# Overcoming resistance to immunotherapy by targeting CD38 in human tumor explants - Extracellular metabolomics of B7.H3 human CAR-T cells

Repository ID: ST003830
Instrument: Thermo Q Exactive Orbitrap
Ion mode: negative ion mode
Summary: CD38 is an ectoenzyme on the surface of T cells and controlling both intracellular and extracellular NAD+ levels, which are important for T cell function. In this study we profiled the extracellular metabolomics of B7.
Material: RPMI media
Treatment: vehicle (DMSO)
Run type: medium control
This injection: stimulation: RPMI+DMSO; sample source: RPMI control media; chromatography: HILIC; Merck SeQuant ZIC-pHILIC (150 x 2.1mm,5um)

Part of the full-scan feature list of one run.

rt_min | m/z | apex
10.80 | 538.818 | 5.6e5
10.80 | 608.836 | 5.2e5
10.80 | 634.746 | 4.8e5
10.80 | 96.980 | 4.6e5
10.80 | 139.980 | 4.5e5
10.80 | 432.856 | 4.2e5
10.80 | 126.019 | 4.1e5
10.80 | 378.886 | 3.6e5
10.80 | 200.943 | 3.1e5
10.80 | 392.904 | 3.1e5
10.80 | 312.093 | 3.0e5
10.80 | 358.887 | 3.0e5
10.80 | 518.819 | 3.0e5
10.82 | 145.062 | 2.4e6
10.82 | 146.046 | 1.3e6
10.82 | 110.024 | 8.0e5
10.82 | 232.902 | 5.9e5
10.82 | 706.815 | 3.3e5
10.82 | 716.765 | 2.8e5
10.82 | 146.028 | 2.8e5
10.82 | 144.038 | 2.7e5
10.84 | 219.175 | 6.0e5
10.84 | 181.071 | 5.2e5
10.84 | 333.059 | 4.5e5
10.84 | 142.014 | 4.3e5
10.84 | 371.025 | 3.8e5
10.84 | 278.051 | 2.6e5
10.86 | 274.980 | 1.6e6
10.86 | 118.951 | 8.0e5
10.86 | 337.088 | 7.7e5
10.86 | 136.949 | 5.4e5
10.86 | 236.041 | 4.6e5
10.86 | 170.046 | 4.0e5
10.86 | 205.035 | 3.0e5
10.86 | 152.035 | 3.0e5
10.86 | 177.040 | 2.9e5
10.86 | 182.046 | 2.8e5
10.87 | 125.024 | 2.8e6
10.87 | 129.038 | 1.4e6
10.87 | 291.083 | 1.2e6
10.87 | 215.032 | 1.0e6
10.87 | 206.030 | 8.3e5
10.87 | 252.924 | 6.2e5
10.87 | 189.004 | 5.1e5
10.87 | 221.060 | 5.1e5
10.87 | 115.076 | 3.0e5
10.87 | 80.965 | 2.8e5
10.89 | 376.020 | 1.6e6
10.89 | 349.022 | 1.5e6
10.89 | 275.021 | 1.1e6
10.89 | 534.804 | 5.3e5
10.89 | 136.962 | 4.8e5
10.89 | 305.032 | 3.9e5
10.89 | 332.031 | 3.7e5
10.89 | 225.061 | 3.4e5
10.89 | 274.025 | 2.8e5
10.91 | 461.044 | 1.9e6
10.91 | 362.005 | 1.4e6
10.91 | 333.027 | 1.4e6
10.91 | 318.015 | 1.3e6
10.91 | 351.037 | 1.2e6
10.91 | 394.031 | 1.2e6
10.91 | 281.970 | 9.9e5
10.91 | 131.046 | 8.0e5
10.91 | 380.943 | 7.7e5
10.91 | 429.024 | 6.2e5
10.91 | 238.976 | 5.6e5
10.91 | 285.018 | 5.4e5
10.91 | 201.037 | 4.2e5
10.91 | 348.026 | 3.8e5
10.91 | 135.945 | 3.6e5
10.91 | 247.026 | 3.6e5
10.91 | 509.058 | 3.5e5
10.93 | 363.068 | 2.4e6
10.93 | 279.072 | 1.3e6
10.93 | 443.034 | 1.2e6
10.93 | 141.019 | 1.1e6
10.93 | 299.015 | 1.1e6
10.93 | 243.062 | 1.1e6
10.93 | 321.063 | 6.6e5
10.93 | 193.035 | 6.1e5
10.93 | 187.024 | 3.7e5
10.93 | 632.782 | 2.8e5
10.93 | 203.000 | 2.6e5
10.95 | 364.057 | 2.6e6
10.95 | 273.072 | 2.5e6
10.95 | 200.986 | 1.1e6
10.95 | 205.052 | 6.6e5
10.95 | 323.062 | 5.6e5
10.95 | 531.054 | 4.1e5
10.95 | 427.053 | 4.1e5
10.95 | 196.894 | 3.3e5
10.95 | 350.041 | 3.3e5
10.95 | 355.015 | 3.2e5
10.95 | 293.051 | 3.0e5
10.95 | 221.012 | 3.0e5
10.95 | 532.841 | 3.0e5
10.95 | 567.181 | 2.8e5
10.95 | 511.110 | 2.7e5
10.95 | 105.015 | 2.7e5
10.95 | 396.903 | 2.6e5
10.97 | 397.079 | 4.5e5
10.97 | 293.068 | 4.1e5
10.97 | 213.051 | 3.7e5
10.97 | 312.977 | 3.6e5
10.97 | 434.864 | 3.1e5
10.97 | 105.023 | 3.1e5
10.97 | 217.029 | 3.1e5
10.97 | 351.104 | 3.0e5
10.97 | 298.926 | 2.9e5
10.99 | 261.007 | 2.1e6
10.99 | 140.983 | 1.7e6
10.99 | 170.993 | 9.6e5
10.99 | 469.204 | 8.2e5
10.99 | 142.998 | 8.0e5
10.99 | 379.068 | 6.2e5
10.99 | 461.058 | 4.7e5
10.99 | 360.944 | 4.6e5
10.99 | 230.996 | 3.1e5
11.01 | 124.040 | 1.9e6
11.01 | 316.937 | 7.3e5
11.01 | 218.030 | 6.6e5
11.01 | 330.952 | 3.0e5
11.01 | 243.014 | 2.7e5
11.01 | 229.035 | 2.7e5
11.01 | 727.067 | 2.6e5
11.03 | 531.110 | 2.5e6
11.03 | 319.030 | 1.3e6
11.03 | 629.089 | 1.1e6
11.03 | 185.009 | 1.1e6
11.03 | 651.071 | 5.6e5
11.03 | 335.073 | 4.2e5
11.03 | 749.050 | 4.1e5
11.03 | 198.004 | 3.8e5
11.05 | 395.063 | 1.2e6
11.05 | 245.030 | 1.2e6
11.05 | 305.062 | 5.2e5
11.05 | 201.004 | 5.1e5
11.05 | 186.004 | 4.8e5
11.05 | 257.030 | 4.6e5
11.05 | 380.064 | 4.6e5
11.05 | 307.030 | 3.3e5
11.05 | 394.067 | 3.1e5
11.07 | 149.009 | 7.6e5
11.07 | 455.115 | 5.8e5
11.07 | 247.046 | 5.1e5
11.07 | 553.092 | 3.9e5
11.07 | 476.073 | 3.5e5
11.07 | 264.018 | 3.1e5
11.07 | 275.136 | 2.8e5
11.09 | 425.038 | 1.7e6
11.09 | 477.069 | 1.3e6
11.09 | 146.993 | 1.1e6
11.09 | 217.035 | 9.9e5
11.09 | 371.134 | 5.1e5
11.09 | 439.130 | 4.8e5
11.09 | 275.040 | 4.4e5
11.09 | 424.041 | 4.1e5
11.11 | 131.082 | 2.4e6
11.11 | 406.031 | 8.2e5
11.11 | 267.107 | 8.1e5
11.11 | 671.323 | 5.7e5
11.11 | 769.302 | 3.7e5
11.13 | 108.045 | 6.8e5
11.13 | 321.027 | 3.3e5
11.13 | 156.078 | 2.9e5
11.13 | 215.115 | 2.8e5
11.14 | 469.064 | 7.8e5
11.16 | 543.178 | 1.8e6
11.16 | 641.157 | 1.2e6
11.16 | 663.139 | 3.9e5
11.18 | 379.032 | 2.2e6
11.18 | 350.041 | 6.7e5
11.18 | 163.113 | 4.6e5
11.18 | 161.026 | 4.1e5
11.18 | 72.993 | 3.4e5
11.18 | 183.030 | 3.2e5
11.20 | 351.037 | 2.5e6
11.20 | 307.047 | 1.6e6
11.20 | 456.992 | 1.3e6
11.20 | 279.052 | 1.2e6
11.20 | 88.988 | 1.1e6
11.20 | 328.937 | 1.0e6
11.20 | 173.129 | 2.8e5
11.20 | 405.128 | 2.8e5
11.22 | 415.036 | 2.5e6
11.22 | 346.947 | 6.6e5
11.22 | 217.119 | 5.2e5
11.22 | 306.051 | 5.0e5
11.22 | 105.757 | 4.0e5
11.22 | 152.986 | 3.2e5
11.24 | 228.996 | 1.5e6
11.24 | 437.018 | 1.3e6
11.24 | 157.011 | 1.0e6
11.24 | 145.098 | 9.3e5
11.24 | 326.973 | 8.1e5
11.24 | 378.036 | 6.1e5
11.24 | 135.072 | 3.4e5
11.24 | 278.056 | 3.3e5
11.26 | 377.053 | 3.0e5
11.26 | 304.991 | 2.7e5
11.28 | 390.954 | 7.2e5
11.28 | 459.000 | 4.3e5
11.28 | 207.004 | 3.3e5
11.28 | 417.064 | 3.2e5
11.28 | 134.989 | 3.1e5
11.30 | 362.084 | 1.2e6
11.30 | 176.020 | 6.7e5
11.30 | 363.068 | 6.3e5
11.30 | 348.955 | 3.5e5
11.32 | 338.073 | 1.3e6
11.32 | 392.028 | 8.7e5
11.34 | 231.109 | 6.4e5
11.34 | 309.992 | 5.8e5
11.34 | 220.976 | 4.6e5
11.34 | 291.083 | 4.0e5
11.36 | 310.988 | 2.3e6
11.36 | 178.051 | 1.6e6
11.36 | 239.003 | 1.0e6
11.36 | 156.030 | 9.0e5
11.36 | 273.025 | 7.6e5
11.36 | 201.135 | 7.3e5
11.36 | 321.046 | 3.9e5
11.36 | 313.019 | 3.3e5
11.37 | 135.036 | 9.9e5
11.37 | 363.037 | 7.6e5
11.37 | 99.009 | 6.8e5
11.37 | 135.038 | 4.8e5
11.37 | 238.007 | 2.9e5
11.41 | 96.977 | 6.5e5
11.41 | 221.030 | 2.7e5
11.43 | 388.965 | 1.3e6
11.43 | 580.259 | 6.5e5
11.43 | 179.019 | 3.6e5
11.45 | 136.040 | 5.3e5
11.45 | 166.054 | 5.2e5
11.45 | 247.046 | 3.9e5
11.45 | 387.969 | 3.3e5
11.47 | 129.019 | 2.0e6
11.47 | 425.080 | 7.9e5
11.47 | 293.051 | 5.4e5
11.47 | 267.035 | 3.0e5
11.49 | 201.051 | 8.0e5
11.49 | 135.025 | 6.0e5
11.49 | 432.091 | 3.4e5
11.53 | 341.072 | 7.3e5
11.53 | 96.977 | 6.4e5
11.55 | 335.042 | 2.3e6
11.55 | 368.059 | 1.8e6
11.55 | 204.999 | 7.3e5
11.55 | 334.046 | 5.7e5
11.55 | 275.088 | 4.9e5
11.55 | 316.981 | 4.0e5
11.57 | 455.084 | 2.4e6
11.57 | 454.088 | 7.1e5
11.57 | 275.040 | 5.9e5
11.57 | 263.040 | 3.0e5
11.61 | 206.030 | 2.9e5
11.63 | 365.081 | 1.6e6
11.63 | 245.030 | 8.5e5
11.63 | 335.006 | 7.5e5
11.63 | 257.030 | 7.4e5
11.63 | 235.046 | 6.6e5
11.63 | 302.147 | 5.1e5
11.63 | 242.030 | 3.0e5
11.63 | 282.993 | 2.7e5
11.65 | 178.982 | 8.7e5
11.65 | 300.949 | 8.2e5
11.65 | 222.972 | 5.2e5
11.65 | 246.991 | 3.2e5
11.67 | 149.009 | 2.5e6
11.67 | 201.004 | 2.5e6
11.67 | 135.025 | 3.2e5
11.71 | 139.040 | 8.9e5
11.71 | 263.052 | 4.9e5
11.71 | 258.921 | 4.4e5
11.71 | 201.040 | 3.5e5
11.71 | 157.014 | 3.2e5
11.71 | 231.941 | 3.1e5
11.72 | 219.062 | 4.0e5
11.72 | 230.996 | 3.0e5
11.74 | 146.046 | 1.3e6
11.74 | 265.056 | 4.8e5
11.74 | 190.035 | 3.7e5
11.76 | 232.924 | 7.5e5
11.76 | 286.912 | 4.8e5
11.76 | 317.062 | 2.8e5
11.80 | 362.084 | 1.8e6
11.80 | 208.934 | 1.7e6
11.80 | 187.025 | 7.1e5
11.80 | 210.931 | 7.0e5
11.80 | 233.030 | 5.0e5
11.80 | 173.957 | 3.1e5
11.82 | 154.947 | 8.7e5
11.86 | 390.981 | 1.4e6
11.86 | 312.007 | 1.2e6
11.86 | 389.985 | 3.1e5
11.88 | 236.023 | 3.2e5
11.90 | 204.015 | 3.1e5
11.92 | 345.057 | 7.4e5
11.94 | 262.953 | 6.4e5
11.94 | 308.072 | 5.7e5
11.94 | 340.930 | 4.6e5
11.94 | 88.984 | 2.7e5
11.96 | 617.154 | 1.7e6
11.96 | 305.062 | 1.0e6
11.96 | 128.968 | 8.2e5
11.96 | 96.977 | 7.0e5
11.98 | 366.927 | 1.8e6
11.98 | 110.970 | 1.5e6
11.98 | 219.062 | 4.9e5
11.98 | 365.930 | 4.6e5
12.00 | 263.051 | 6.4e5
12.00 | 312.942 | 5.0e5
12.00 | 211.971 | 4.5e5
12.00 | 228.921 | 3.3e5
12.02 | 200.965 | 2.4e6
12.02 | 209.976 | 2.3e6
12.02 | 290.947 | 1.7e6
12.02 | 128.968 | 1.4e6
12.02 | 148.954 | 1.4e6
12.02 | 132.995 | 1.1e6
12.02 | 298.916 | 8.8e5
12.02 | 138.987 | 6.3e5
12.02 | 202.941 | 5.0e5
12.02 | 186.965 | 5.0e5
12.02 | 314.946 | 4.6e5
12.02 | 200.952 | 4.5e5
12.02 | 204.979 | 2.9e5
12.04 | 289.948 | 1.4e6
12.04 | 269.942 | 9.0e5
12.04 | 198.954 | 8.8e5
12.04 | 192.961 | 4.4e5
12.04 | 402.925 | 4.0e5
12.04 | 367.927 | 3.6e5
12.04 | 392.923 | 2.9e5
12.08 | 208.937 | 6.8e5
12.08 | 271.938 | 4.1e5
12.10 | 124.040 | 1.4e6
12.10 | 348.916 | 6.5e5
12.10 | 194.940 | 4.5e5
12.12 | 217.035 | 1.2e6
12.14 | 293.051 | 1.2e6
12.14 | 272.918 | 4.9e5
12.16 | 252.914 | 1.9e6
12.16 | 391.018 | 1.0e6
12.16 | 204.998 | 4.4e5
12.18 | 351.037 | 5.8e5
12.18 | 236.105 | 3.4e5
12.18 | 194.935 | 3.4e5
12.20 | 293.175 | 2.4e6
12.20 | 195.927 | 1.1e6
12.20 | 97.959 | 1.1e6
12.20 | 268.997 | 8.8e5
12.20 | 232.883 | 7.9e5
12.20 | 314.876 | 6.1e5
12.20 | 254.894 | 4.0e5
12.20 | 275.040 | 3.3e5
12.20 | 175.937 | 2.9e5
12.22 | 314.864 | 1.8e6
12.22 | 176.917 | 1.4e6
12.22 | 218.905 | 8.2e5
12.22 | 236.883 | 6.0e5
12.22 | 292.894 | 5.9e5
12.22 | 176.933 | 4.2e5
12.22 | 134.916 | 3.8e5
12.22 | 272.041 | 3.6e5
12.22 | 79.957 | 2.8e5
12.22 | 280.890 | 2.7e5
12.24 | 138.970 | 1.9e6
12.24 | 363.037 | 1.7e6
12.24 | 191.027 | 7.4e5
12.24 | 105.019 | 6.5e5
12.24 | 136.940 | 6.3e5
12.24 | 362.041 | 4.5e5
12.26 | 113.024 | 2.5e6
12.26 | 288.987 | 1.6e6
12.26 | 336.858 | 1.5e6
12.26 | 217.016 | 6.1e5
12.26 | 381.048 | 5.7e5
12.26 | 294.179 | 5.1e5
12.26 | 310.956 | 4.3e5
12.26 | 408.923 | 2.6e5
12.28 | 293.997 | 1.9e6
12.28 | 212.989 | 1.2e6
12.28 | 131.035 | 1.0e6
12.28 | 230.999 | 1.0e6
12.28 | 434.813 | 6.7e5
12.28 | 456.807 | 4.9e5
12.28 | 296.972 | 4.7e5
12.28 | 391.032 | 3.9e5
12.28 | 126.988 | 3.9e5
12.28 | 304.982 | 2.7e5
12.30 | 272.077 | 5.5e5
12.32 | 113.024 | 2.4e6
12.32 | 191.011 | 8.4e5
12.34 | 372.971 | 1.9e6
12.34 | 130.087 | 1.4e6
12.34 | 371.974 | 5.2e5
12.34 | 450.948 | 2.7e5
